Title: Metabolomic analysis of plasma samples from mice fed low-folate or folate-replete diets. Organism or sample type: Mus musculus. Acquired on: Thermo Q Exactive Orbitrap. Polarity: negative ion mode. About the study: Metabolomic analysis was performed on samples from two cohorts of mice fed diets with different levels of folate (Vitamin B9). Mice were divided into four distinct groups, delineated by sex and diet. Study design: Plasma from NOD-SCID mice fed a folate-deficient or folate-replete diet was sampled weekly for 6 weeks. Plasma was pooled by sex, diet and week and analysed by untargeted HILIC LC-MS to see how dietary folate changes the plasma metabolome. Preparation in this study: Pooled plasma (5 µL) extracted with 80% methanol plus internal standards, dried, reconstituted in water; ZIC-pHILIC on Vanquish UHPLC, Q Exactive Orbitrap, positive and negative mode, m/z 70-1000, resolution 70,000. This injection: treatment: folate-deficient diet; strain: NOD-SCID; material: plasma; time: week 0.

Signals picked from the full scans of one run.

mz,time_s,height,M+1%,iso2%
212.021,535,2.6e5,-,-
986.802,535,1.0e5,-,-
271.103,535,7.5e4,-,-
367.137,535,7.4e4,-,-
201.802,535,6.7e4,-,-
136.052,535,6.3e4,-,-
256.096,536,3.9e5,-,-
137.036,536,1.5e5,-,-
322.083,536,1.5e5,28,-
294.070,536,1.3e5,-,-
190.018,536,1.2e5,-,-
328.117,536,1.1e5,-,-
226.049,536,8.9e4,-,-
305.104,536,8.7e4,-,-
377.127,536,8.2e4,-,-
166.039,536,8.1e4,-,-
264.161,536,6.2e4,-,-
145.999,536,6.1e4,-,-
288.121,536,5.9e4,-,-
195.041,536,5.2e4,-,-
176.818,536,4.6e4,-,-
298.115,537,3.6e5,-,-
197.022,537,3.5e5,-,-
189.077,537,2.8e5,-,-
303.125,537,1.0e5,-,-
411.166,537,8.2e4,-,-
118.041,537,6.6e4,-,-
331.114,537,6.4e4,-,-
870.591,537,4.3e4,-,-
93.046,537,4.3e4,-,-
152.996,537,4.3e4,-,-
387.166,538,2.5e5,-,-
155.060,538,2.1e5,-,-
341.151,538,1.8e5,-,-
316.116,538,1.6e5,-,-
110.072,538,1.4e5,-,-
162.077,538,1.1e5,-,-
134.047,538,6.2e4,-,-
341.073,538,4.7e4,-,-
283.114,539,4.1e5,-,-
188.021,539,3.9e5,-,-
125.900,539,3.4e5,-,-
177.041,539,1.5e5,-,-
818.560,539,1.5e5,-,-
112.052,539,1.4e5,-,-
224.066,539,1.1e5,-,-
205.036,539,9.7e4,-,-
299.025,539,9.7e4,-,-
152.044,539,8.4e4,-,-
136.052,539,8.0e4,-,-
248.974,539,7.8e4,-,-
196.073,539,5.7e4,-,-
340.126,539,5.3e4,-,-
261.150,539,4.3e4,-,-
85.009,539,4.3e4,-,-
439.149,540,3.4e5,22,-
334.126,540,2.9e5,16,-
162.070,540,2.5e5,-,-
352.094,540,2.1e5,-,-
343.138,540,1.3e5,-,-
161.009,540,9.0e4,-,-
316.125,540,7.5e4,-,-
393.102,540,6.0e4,-,-
250.145,540,5.4e4,-,-
283.103,540,5.4e4,-,-
365.073,540,5.1e4,-,-
154.113,540,4.6e4,-,-
170.031,540,4.6e4,-,-
189.088,542,5.2e5,-,-
888.020,542,9.7e4,-,-
520.157,542,8.7e4,-,-
118.080,542,6.0e4,-,-
251.953,542,5.8e4,-,-
116.973,542,5.7e4,-,-
436.161,542,5.6e4,-,-
239.060,542,4.9e4,-,-
310.115,543,3.7e5,-,-
187.061,543,3.6e5,-,-
303.063,543,2.2e5,29,-
212.066,543,1.3e5,-,-
83.014,543,1.2e5,-,-
236.053,543,7.7e4,-,-
365.151,543,5.8e4,-,-
253.950,543,5.6e4,-,-
821.573,543,5.1e4,-,-
215.012,543,4.7e4,-,-
159.067,544,4.7e5,-,-
92.048,544,3.1e5,-,-
463.094,544,2.5e5,-,-
215.115,544,1.8e5,-,-
385.116,544,1.1e5,-,-
221.032,544,6.9e4,-,-
233.103,544,5.0e4,-,-
231.088,544,4.9e4,-,-
80.965,545,3.7e5,-,-
230.104,545,2.7e5,13,-
125.018,545,1.8e5,-,-
205.053,545,1.5e5,-,-
218.811,545,1.1e5,-,-
99.009,545,8.3e4,-,-
214.073,545,7.4e4,-,-
245.043,545,4.4e4,-,-
125.900,546,4.1e5,-,-
245.115,546,8.2e4,-,-
462.097,546,7.8e4,-,-
268.104,546,5.9e4,-,-
214.811,546,5.3e4,-,-
127.021,546,4.6e4,-,-
95.014,547,4.6e5,-,-
176.044,547,2.6e5,-,-
96.978,547,1.8e5,-,-
220.808,547,1.2e5,-,-
168.050,547,1.1e5,-,-
97.030,547,1.1e5,-,-
427.073,547,9.4e4,-,-
163.062,547,9.1e4,-,-
215.050,547,8.0e4,-,-
888.220,547,7.8e4,-,-
257.820,547,7.6e4,-,-
169.834,547,7.4e4,-,-
218.807,547,7.3e4,-,-
544.157,547,7.3e4,-,-
215.812,547,6.4e4,-,-
248.066,547,6.0e4,-,-
257.034,547,5.1e4,-,-
246.146,547,4.3e4,-,-
554.160,549,2.1e5,-,-
239.023,549,1.6e5,-,-
118.981,549,1.5e5,-,-
83.014,549,1.5e5,-,-
139.985,549,1.4e5,-,-
215.047,549,1.2e5,-,-
401.076,549,1.2e5,-,-
99.009,549,1.1e5,-,-
216.810,549,1.1e5,-,-
390.144,549,1.1e5,-,-
141.005,549,9.9e4,-,-
72.993,549,9.9e4,-,-
185.056,549,9.1e4,-,-
255.822,549,7.9e4,-,-
381.102,549,7.2e4,-,-
464.096,549,6.8e4,-,-
470.083,549,6.5e4,-,-
285.027,549,6.0e4,-,-
219.809,549,6.0e4,-,-
298.990,549,5.8e4,-,-
303.922,549,5.5e4,-,-
158.127,549,5.4e4,-,-
222.805,549,5.3e4,-,-
219.181,549,5.3e4,-,-
220.812,549,4.6e4,-,-
228.081,549,4.5e4,-,-
87.009,550,4.9e5,-,-
149.046,550,2.5e5,-,-
176.826,550,2.0e5,-,-
153.017,550,1.8e5,-,-
203.093,550,1.8e5,-,-
141.017,550,1.7e5,-,-
73.030,550,1.6e5,-,-
148.991,550,1.4e5,-,-
367.126,550,1.3e5,-,-
221.012,550,9.9e4,-,-
261.060,550,6.9e4,-,-
569.152,550,6.8e4,-,-
91.778,550,5.6e4,-,-
201.038,550,5.4e4,-,-
284.030,550,5.2e4,-,-
269.088,550,5.1e4,-,-
185.082,550,5.1e4,-,-
175.829,550,5.0e4,-,-
125.025,551,1.7e5,-,-
307.085,551,9.5e4,-,-
217.812,551,5.2e4,-,-
86.033,551,5.1e4,-,-
102.028,552,9.4e4,-,-
278.982,552,7.2e4,-,-
265.148,552,5.7e4,-,-
650.141,552,5.6e4,-,-
417.189,552,5.4e4,-,-
152.036,552,5.1e4,-,-
555.156,553,4.4e5,25,-
444.087,553,3.2e5,-,-
139.007,553,2.6e5,-,-
127.898,553,2.1e5,-,-
219.088,553,1.5e5,-,-
302.136,553,1.3e5,-,-
523.061,553,8.5e4,-,-
357.077,553,7.3e4,-,-
213.050,553,6.8e4,-,-
334.106,553,6.2e4,-,-
633.136,553,5.2e4,-,-
349.163,553,5.0e4,-,-
360.012,554,4.2e5,-,-
239.065,554,3.4e5,-,-
322.114,554,2.2e5,-,-
227.065,554,1.6e5,-,-
129.056,554,1.5e5,-,-
278.929,554,1.4e5,-,-
280.926,554,1.4e5,-,-
227.104,554,1.2e5,-,-
493.164,554,1.1e5,-,-
282.924,554,9.7e4,-,-
227.053,554,9.3e4,-,-
347.076,554,8.4e4,-,-
333.050,554,8.3e4,-,-
331.125,554,8.0e4,-,-
548.060,554,6.4e4,-,-
247.083,554,6.1e4,-,-
210.026,554,5.9e4,-,-
329.097,554,4.8e4,-,-
187.042,554,4.3e4,-,-
145.067,556,3.6e5,-,-
367.082,556,3.4e5,-,-
535.157,556,2.6e5,25,-
187.109,556,2.4e5,-,-
187.073,556,2.4e5,-,-
403.103,556,2.2e5,-,-
108.013,556,2.0e5,-,-
385.093,556,1.9e5,-,-
288.076,556,1.3e5,-,-
138.020,556,1.1e5,-,-
145.110,556,8.7e4,-,-
231.099,556,7.8e4,-,-
145.042,556,7.5e4,-,-
529.059,556,6.4e4,-,-
127.077,556,6.0e4,-,-
703.210,556,5.9e4,-,-
110.025,556,5.7e4,-,-
159.078,556,5.6e4,-,-
475.166,556,5.5e4,-,-
389.022,556,4.3e4,-,-
181.029,557,4.2e5,-,-
145.069,557,3.6e5,-,-
189.077,557,3.4e5,12,-
203.021,557,2.8e5,-,-
362.008,557,1.8e5,-,-
145.016,557,1.7e5,-,-
333.111,557,1.5e5,-,-
495.164,557,1.4e5,-,-
223.109,557,9.6e4,-,-
205.018,557,9.6e4,-,-
140.072,557,9.6e4,-,-
183.018,557,7.5e4,-,-
534.160,557,6.8e4,-,-
101.072,557,6.0e4,-,-
371.073,557,5.5e4,-,-
315.101,557,5.2e4,-,-
158.127,557,5.0e4,-,-
242.052,557,4.9e4,-,-
481.165,558,4.3e5,14,-
459.170,558,3.9e5,30,15
356.150,558,3.5e5,-,-
125.036,558,1.9e5,-,-
329.088,558,1.6e5,-,-
438.985,558,1.5e5,-,-
79.957,558,1.3e5,-,-
627.223,558,1.3e5,-,-
649.217,558,9.7e4,-,-
276.064,558,9.4e4,-,-
524.201,558,8.2e4,-,-
246.099,558,7.2e4,-,-
497.137,558,7.1e4,-,-
95.976,558,6.8e4,-,-
262.057,558,5.8e4,-,-
188.068,558,4.9e4,-,-
391.019,558,4.5e4,-,-
146.059,559,4.8e5,-,-
125.900,559,4.5e5,-,-
217.072,559,1.4e5,-,-
202.072,559,1.3e5,-,-
458.126,559,1.2e5,-,-
291.131,559,1.1e5,-,-
168.082,559,9.3e4,-,-
181.966,559,7.4e4,-,-
514.102,559,7.4e4,-,-
123.970,559,6.5e4,-,-
173.009,559,5.7e4,-,-
378.995,559,5.4e4,-,-
475.148,559,5.3e4,-,-
335.096,560,3.9e5,-,-
109.041,560,3.6e5,-,-
382.049,560,3.6e5,10,-
460.110,560,2.9e5,-,-
286.061,560,2.8e5,-,-
432.130,560,2.5e5,-,-
309.110,560,2.4e5,-,-
308.033,560,1.6e5,-,-
281.028,560,1.5e5,-,-
168.016,560,1.1e5,-,-
606.167,560,1.1e5,-,-
503.147,560,8.1e4,-,-
454.093,560,7.8e4,-,-
166.018,560,5.9e4,-,-
201.041,560,5.6e4,-,-
84.009,560,5.2e4,-,-
94.983,560,5.2e4,-,-
321.081,561,4.6e5,-,-
438.116,561,2.4e5,28,16
492.120,561,1.0e5,-,-
482.093,561,8.9e4,-,-
607.108,561,8.7e4,-,-
487.178,561,8.6e4,-,-
313.101,561,6.6e4,-,-
185.042,561,6.4e4,-,-
455.029,561,6.0e4,-,-
171.078,561,5.8e4,-,-
207.037,561,4.8e4,-,-
439.056,562,2.6e5,-,-
270.077,562,9.8e4,-,-
480.140,562,8.6e4,-,-
434.124,562,8.1e4,-,-
127.007,562,8.1e4,-,-
487.023,562,5.8e4,-,-
586.053,562,4.6e4,-,-
124.023,564,8.1e4,-,-
292.046,564,6.3e4,-,-
125.900,565,5.0e5,-,-
221.801,565,3.6e5,-,-
87.045,565,2.1e5,-,-
417.061,565,1.9e5,-,-
259.013,565,1.1e5,-,-
461.157,565,1.0e5,-,-
564.059,565,7.7e4,-,-
377.086,565,6.9e4,-,-
411.984,565,6.5e4,-,-
485.026,565,6.2e4,-,-
355.125,565,5.2e4,-,-
419.997,565,5.0e4,-,-
336.099,565,4.7e4,-,-
259.057,565,4.3e4,-,-
304.071,566,4.2e5,-,-
239.140,566,1.1e5,-,-
298.972,566,9.2e4,-,-
396.019,566,7.5e4,-,-
896.081,566,6.7e4,-,-
626.065,566,4.4e4,-,-
79.957,567,5.5e5,-,-
499.052,567,4.0e5,12,21
521.034,567,3.3e5,12,19
396.007,567,2.9e5,31,26
486.022,567,2.3e5,-,-
125.005,567,2.2e5,-,-
286.978,567,1.9e5,-,-
624.069,567,1.7e5,-,-
749.086,567,1.4e5,-,-
646.052,567,1.2e5,-,-
564.999,567,1.0e5,-,-
874.101,567,7.0e4,-,-
311.110,567,6.3e4,-,-
169.087,567,4.9e4,-,-
537.007,567,4.4e4,-,-
165.020,568,5.2e5,9,-
341.110,568,2.8e5,11,-
124.043,568,2.0e5,-,-
771.067,568,1.1e5,-,-
329.125,568,7.9e4,-,-
218.067,568,7.6e4,-,-
314.041,568,7.3e4,-,-
374.037,568,6.5e4,-,-
543.001,568,6.2e4,-,-
257.078,568,5.3e4,-,-
409.099,568,5.2e4,-,-
751.082,568,4.3e4,-,-
122.003,569,3.1e5,-,-
543.017,569,1.6e5,-,-
408.045,569,1.1e5,-,-
199.007,569,1.1e5,-,-
585.126,569,6.0e4,-,-
289.002,569,5.8e4,-,-
336.142,569,5.5e4,-,-
124.037,569,5.3e4,-,-
370.028,571,2.9e5,-,-
225.796,571,2.7e5,-,-
113.036,571,2.5e5,-,-
846.594,571,1.7e5,-,-
200.015,571,1.4e5,-,-
266.088,571,1.3e5,-,-
419.958,571,1.1e5,-,-
165.056,571,9.2e4,-,-
119.050,571,7.5e4,-,-
668.031,571,5.7e4,-,-
135.045,571,5.6e4,-,-
433.975,571,5.0e4,-,-
121.066,571,4.9e4,-,-
124.019,571,4.8e4,-,-
870.590,571,4.7e4,-,-
418.001,572,2.9e5,-,-
212.835,572,2.5e5,-,-
479.924,572,1.7e5,-,-
391.103,572,8.4e4,-,-
244.083,572,8.4e4,-,-
793.046,572,7.8e4,-,-
400.951,572,6.4e4,-,-
218.011,572,4.6e4,-,-
213.077,572,4.3e4,-,-
115.004,573,4.7e5,-,-
401.947,573,1.6e5,-,-
392.010,573,1.6e5,-,-
123.972,573,1.4e5,-,-
124.045,573,1.2e5,-,-
